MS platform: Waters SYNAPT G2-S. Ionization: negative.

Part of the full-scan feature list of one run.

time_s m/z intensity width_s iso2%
484 450.8122 4.4e2 10 -
486 180.9115 4.3e2 23 -
486 280.9721 3.9e2 30 -
488 375.1631 7.4e2 7 -
492 358.2219 3.8e2 4 -
495 230.9951 2.8e2 3 -
496 289.8846 3.0e2 15 -
497 248.8988 3.1e2 40 -
501 360.2368 1.4e3 5 -
505 171.1019 2.1e3 8 -
505 201.1124 1.3e3 5 -
505 223.0942 6.8e2 5 -
505 239.0888 4.9e2 8 -
505 102.9708 4.4e2 20 -
505 301.0587 3.9e2 8 -
506 255.0542 4.4e2 10 -
508 296.6149 2.4e3 20 -
508 360.1460 8.4e2 8 -
508 186.9284 3.5e2 32 -
509 616.2183 5.4e2 9 -
509 514.2805 3.3e2 10 -
509 594.2368 3.2e2 13 -
510 243.8782 5.5e2 36 -
510 151.9226 4.6e2 62 -
510 114.9884 3.7e2 16 -
511 242.9420 3.8e2 36 -
511 175.9590 2.9e2 23 -
512 112.9854 3.1e2 41 -
513 228.1596 1.1e3 4 -
513 289.8848 3.2e2 5 -
513 158.9775 3.1e2 24 -
514 218.9812 3.3e2 36 -
514 344.2426 3.0e2 4 -
515 342.2261 3.1e2 3 -
518 288.9352 4.0e2 9 -
522 239.9014 5.1e2 28 -
522 164.9264 4.9e2 48 -
526 304.9123 1.0e3 92 -
527 145.9310 3.9e2 12 -
528 194.9044 4.5e2 38 -
533 165.9788 2.3e3 4 -
533 215.1284 2.2e3 5 -
533 197.1174 4.7e2 4 -
533 417.2098 3.4e2 3 -
533 208.9602 2.8e2 10 -
534 150.0016 4.6e2 4 -
535 297.6172 3.1e2 11 -
539 242.1753 1.3e4 5 -
539 264.1575 1.2e3 4 -
539 225.1490 5.9e2 5 -
539 342.0997 3.7e2 5 -
542 242.9430 4.5e2 32 -
542 213.0148 3.4e2 6 -
543 185.1173 3.3e2 10 -
545 149.9070 2.8e2 9 -
546 329.2319 6.6e2 5 -
550 431.2271 1.4e3 4 -
551 453.2078 3.1e2 8 -
552 195.9123 4.0e2 11 -
555 353.2002 3.0e2 9 -
560 229.1438 1.0e3 5 -
560 406.9789 6.3e2 4 -
560 251.1262 5.1e2 4 -
560 361.9986 4.6e2 5 -
560 334.9805 3.6e2 4 -
561 275.0251 7.8e4 4 30
561 189.9728 2.1e4 4 29
561 573.0393 7.8e3 4 71
561 343.0125 1.7e3 4 -
561 381.0386 1.3e3 5 -
561 404.9826 1.2e3 4 -
561 360.0025 1.2e3 4 -
561 126.0111 6.1e2 4 -
561 383.0354 4.6e2 5 -
561 387.0386 4.4e2 4 -
561 332.9837 3.5e2 4 -
565 594.2388 3.5e2 37 -
566 180.9139 3.2e2 12 -
567 305.0807 5.4e2 5 -
572 200.8802 5.2e2 72 -
573 199.1321 3.7e2 8 -
573 209.0842 3.6e2 18 -
573 280.9723 2.8e2 11 -
574 199.1339 6.2e2 7 -
574 194.9049 3.1e2 22 -
575 266.1499 7.0e2 55 -
576 151.9232 3.2e2 39 -
579 315.1801 2.1e3 5 -
579 337.1619 6.3e2 3 -
580 415.2318 5.5e2 6 -
582 211.1334 5.1e2 5 -
584 265.1467 4.7e3 61 -
584 243.1594 1.5e3 5 -
584 333.1324 3.8e2 13 -
584 225.1496 3.6e2 3 -
584 267.1433 2.9e2 29 -
586 387.2849 1.7e3 4 -
589 340.2110 4.6e2 7 -
593 117.9283 4.4e2 12 -
593 329.2311 3.1e2 10 -
594 209.1539 3.0e2 7 -
595 325.2005 6.7e2 5 -
595 268.8669 3.3e2 36 -
596 397.2235 2.8e2 33 -
597 616.2239 2.8e2 7 -
598 331.2476 3.9e2 4 -
601 297.1520 1.8e3 57 -
601 321.2088 5.0e2 33 -
602 213.1490 2.8e2 9 -
604 208.9599 3.0e2 9 -
608 298.1549 4.2e2 26 -
609 257.1759 6.5e2 7 -
611 351.2199 3.8e2 39 -
612 200.9854 1.2e3 223 -
612 158.9780 3.8e2 7 -
613 207.1386 7.1e2 9 -
613 446.2566 5.4e2 33 -
614 326.1859 4.3e2 44 -
615 601.3211 5.7e2 4 -
615 297.1176 5.4e2 16 -
618 383.2399 2.9e2 4 -
620 315.2527 2.2e3 5 -
621 299.1860 5.3e2 7 -
621 304.0769 3.7e2 6 -
623 237.1493 4.1e2 4 -
624 243.1958 7.0e2 4 -
624 242.9435 2.9e2 15 -
625 343.2114 1.7e3 4 -
627 489.1537 5.7e2 4 -
628 340.2054 3.6e2 7 -
628 114.9886 2.8e2 11 -
629 187.0965 3.1e2 9 -
632 515.1168 3.9e2 6 -
632 227.1642 3.6e2 5 -
633 195.1390 6.6e2 6 -
633 341.0585 4.7e2 4 -
633 515.1233 3.3e2 9 -
634 447.1327 2.5e3 13 -
636 287.2221 1.3e3 4 -
638 415.3159 1.1e3 4 -
640 194.0817 5.3e3 4 -
640 293.1778 1.5e3 32 -
642 200.8809 4.7e2 25 -
643 258.9908 3.2e2 16 -
644 287.2220 7.8e2 5 -
645 585.3249 3.3e2 8 -
648 150.9149 3.8e2 22 -
653 300.1230 1.5e3 4 -
653 216.8526 4.4e2 15 -
655 237.1491 4.5e2 4 -
656 469.2827 2.7e2 14 -
658 285.2066 5.8e2 6 -
660 327.2165 4.3e2 7 -
660 241.1800 3.1e2 7 -
661 315.2536 1.5e3 4 -
662 242.1759 2.9e2 22 -
663 307.1571 3.3e2 50 -
664 194.9051 5.5e2 105 -
668 333.1348 2.8e2 18 -
670 371.2424 1.3e3 5 -
670 311.2215 4.6e2 10 -
670 393.2220 2.8e2 6 -
671 315.2520 1.9e3 6 -
671 327.2140 6.3e2 8 -
671 383.2380 2.8e2 3 -
672 309.1727 2.4e3 48 -
672 266.1499 6.3e2 16 -
672 492.3513 4.6e2 5 -
672 327.2175 3.9e2 10 -
674 341.1955 3.6e2 14 -
678 271.2261 5.1e2 9 -
678 271.0632 2.9e2 5 -
678 411.2363 2.8e2 5 -
679 340.2018 1.2e3 61 -
680 315.2514 4.3e2 4 -
681 277.1429 1.3e3 4 -
683 300.1217 5.1e2 4 -
683 299.2221 3.2e2 7 -
684 341.1930 3.3e2 14 -
685 279.1619 1.0e3 43 8
685 301.1559 9.2e2 19 -
685 313.1623 3.5e2 25 -
685 255.1957 3.2e2 9 -
686 407.1846 4.8e2 19 -
687 339.1984 4.6e3 73 -
688 239.0667 4.8e2 4 -
688 307.1591 3.0e2 9 -
690 863.5945 3.6e2 32 -
691 311.1675 5.6e3 77 -
691 307.1934 1.2e3 49 -
692 159.9721 1.1e3 4 -
692 161.9693 6.5e2 4 -
692 312.9680 6.2e2 3 -
692 314.9657 6.0e2 3 -
692 326.1873 3.2e2 5 -
693 337.2036 1.6e3 50 -
693 443.3473 5.6e2 5 -
693 385.2573 3.2e2 3 -
694 315.2529 3.4e2 5 -
694 433.3298 3.2e2 10 -
696 312.1706 1.2e3 52 -
696 233.1540 9.1e2 4 -
696 313.2367 3.3e2 5 -
697 379.1546 4.6e2 44 -
697 863.5960 4.5e2 16 -
699 221.1537 8.1e3 4 -
700 313.1715 3.5e2 10 -
701 520.3825 4.3e2 4 -
704 341.2008 3.0e2 16 -
706 407.1886 2.9e2 9 -
707 802.5719 4.5e2 12 -
708 862.5922 7.2e2 61 -
708 313.2359 5.6e2 7 -
708 338.2065 2.8e2 7 -
710 271.2271 4.6e2 8 -
711 297.2420 1.4e3 8 -
711 269.2113 6.3e2 9 -
711 267.1950 3.4e2 9 -
711 920.5886 3.0e2 7 -
713 194.9052 5.5e2 12 -
717 399.2730 3.2e2 3 -
718 863.6018 3.5e2 7 -
719 716.5192 3.0e2 19 -
720 271.2274 3.9e2 8 -
720 355.2470 3.0e2 9 -
722 492.9895 4.6e2 6 -
723 313.1633 3.1e2 20 -
723 836.5689 2.8e2 8 -
724 266.1491 3.4e2 8 -
726 309.1770 5.3e2 10 -
729 838.5949 3.8e2 9 -
731 271.2274 4.9e2 7 -
732 250.1443 3.0e4 5 -
732 865.4994 4.7e2 19 -
734 836.5778 4.1e2 87 -
736 269.2118 5.6e2 5 -
736 295.2271 4.8e2 6 -
739 299.0955 8.5e2 3 -
739 415.3209 3.0e2 7 -
739 313.1666 2.9e2 19 -
739 199.1702 2.8e2 8 -
740 812.5788 5.2e2 38 -
741 469.6484 2.8e2 4 -
743 353.1990 1.3e3 55 -
745 299.2586 5.0e3 4 -
745 249.1494 1.6e3 4 -
748 269.2118 4.9e2 6 -
752 299.2580 4.0e3 5 -
755 134.8942 4.0e2 30 -
757 407.1866 3.0e2 45 -
758 621.0128 5.4e2 5 -
760 309.1443 4.5e2 9 -
760 326.1867 3.1e2 31 -
761 297.2428 6.4e2 22 -
762 216.8529 6.5e2 46 -
762 431.1908 4.5e2 34 -
765 269.2114 4.0e2 5 -
765 257.2115 2.9e2 6 -
767 100.9343 3.2e2 11 -
771 116.9282 4.1e3 101 -
771 687.5408 3.0e2 22 -
771 342.8723 3.0e2 25 -
771 354.2011 2.8e2 21 -
773 271.2267 4.7e2 5 -
775 429.2807 4.5e2 6 -
776 117.9283 5.6e2 37 -
776 691.4369 3.9e2 7 -
776 429.2848 3.5e2 12 -
777 669.4540 1.3e3 6 -
777 316.9470 3.4e2 8 -
777 904.5957 2.9e2 14 -
777 670.4544 2.9e2 17 -
778 395.2458 5.2e2 55 -
779 335.2249 5.3e2 72 -
779 557.3304 4.8e2 7 -
779 716.5204 3.8e2 7 -
780 695.5409 3.3e2 5 -
781 199.8503 3.7e2 10 -
782 250.1432 2.8e2 22 -
784 667.5112 3.0e2 15 -
789 340.2018 4.4e2 23 -
791 187.0970 3.4e2 20 -
793 180.9724 3.9e2 13 -
793 435.3132 3.4e2 5 -
793 307.1958 3.1e2 11 -
794 271.2269 1.9e3 5 -
794 339.2143 4.3e2 5 -
795 295.1866 5.7e2 7 -
796 327.1253 1.6e3 4 -
796 227.2006 6.6e2 5 -
796 299.2583 6.0e2 4 -
796 712.0350 4.5e2 4 -
797 681.5265 4.1e2 19 -
799 876.6002 3.6e2 5 -
799 750.5364 3.2e2 6 -
800 808.5455 8.4e2 10 19
800 748.5254 5.9e2 12 -
802 439.3775 4.6e2 19 -
802 342.8714 3.3e2 20 -
803 571.3452 4.5e2 12 -
803 297.2425 4.5e2 5 -
804 238.8349 4.1e2 75 -
804 355.1557 2.8e2 11 -
806 808.5513 4.1e2 4 -
809 842.5274 5.4e2 16 -
810 253.2166 1.6e3 6 -
810 353.1405 1.4e3 5 -
813 421.2247 2.3e3 49 9
813 369.2990 4.3e2 8 -
813 822.5586 4.2e2 19 -
813 349.2745 3.0e2 7 -
814 599.3775 3.7e2 6 -
814 685.5265 3.1e2 11 -
815 425.3609 6.0e2 14 -
815 209.0788 4.6e2 57 -
816 379.1547 4.7e2 5 -
816 487.2236 4.3e2 7 -
816 279.2319 3.8e2 7 -
816 817.4994 3.2e2 27 -
816 194.9063 2.9e2 16 -
817 383.1875 3.6e3 7 8
817 283.2633 2.8e3 6 -
817 351.2500 1.1e3 7 -
817 585.3596 7.9e2 6 -
817 457.3177 7.8e2 5 -
817 341.1411 4.9e2 7 -
817 431.1913 4.0e2 6 -
817 412.1897 2.9e2 9 -
818 774.5406 2.7e3 28 -
818 585.3628 5.0e2 20 -
818 834.5603 4.9e2 10 -
818 367.2613 3.0e2 4 -
819 397.2246 9.0e2 47 -
821 775.5443 1.7e3 29 -
821 843.5328 5.6e2 24 -
821 471.3297 3.5e2 6 -
821 265.1472 2.8e2 6 -
822 571.3458 5.6e2 7 -
822 858.5607 4.5e2 11 -
823 750.5397 5.0e2 26 -
823 443.3000 4.4e2 8 -
823 798.5382 3.0e2 14 -
823 415.3202 2.9e2 7 -
824 860.5769 1.6e3 16 -
824 842.5295 5.5e2 19 -
824 501.3157 3.9e2 10 -
825 433.3296 1.0e3 8 -
825 801.5584 6.6e2 13 -
826 776.5495 5.7e2 28 -
827 341.1406 7.8e2 5 -
828 800.5555 1.5e3 16 -
828 861.5801 9.5e2 15 -
828 241.2167 4.3e2 7 -
829 457.3150 1.3e3 6 -
829 585.3613 1.0e3 7 -
829 866.5003 3.9e2 12 -
829 607.3433 3.8e2 6 -
829 383.3519 3.7e2 11 -
830 802.5657 3.1e2 17 -
832 397.3307 1.1e3 8 -
832 279.2316 8.3e2 5 -
834 814.4958 6.2e2 14 25
835 842.5322 3.8e2 19 -
835 750.5327 3.7e2 8 -
835 327.1888 3.5e2 8 -
836 746.5094 3.4e3 16 14
836 299.2579 2.8e2 6 -
838 134.8955 3.4e2 15 -
839 323.1890 4.9e2 38 -
839 453.3923 4.7e2 16 -
839 471.3305 3.1e2 5 -
840 121.0301 5.3e2 6 -
840 409.3101 3.7e2 7 -
841 294.1815 1.3e3 38 -
841 695.5429 6.4e2 26 -
842 381.2300 9.7e2 58 -
842 452.4085 8.4e2 6 -
842 100.9335 4.2e2 26 -
842 709.5655 3.1e2 9 -
843 776.4942 3.5e2 13 -
843 667.5112 3.4e2 20 -
843 267.2322 3.3e2 5 -
844 327.1795 4.9e2 36 -
845 180.9714 3.2e2 8 -
847 770.5099 1.5e3 11 -
848 805.5839 3.0e2 12 -
849 779.5623 5.2e2 4 -
849 777.5116 3.6e2 15 -
850 613.3937 7.4e2 6 -
850 709.5581 3.2e2 60 -
850 904.5692 3.2e2 18 -
852 908.5065 1.4e3 16 28
852 826.5504 1.1e3 14 50
852 361.1660 8.7e2 15 -
852 860.5761 7.8e2 12 -
852 805.6192 4.9e2 10 -
852 485.3470 3.7e2 7 -
853 836.5789 7.4e4 12 10
853 326.1869 2.0e3 46 -
853 860.5829 8.7e2 16 -
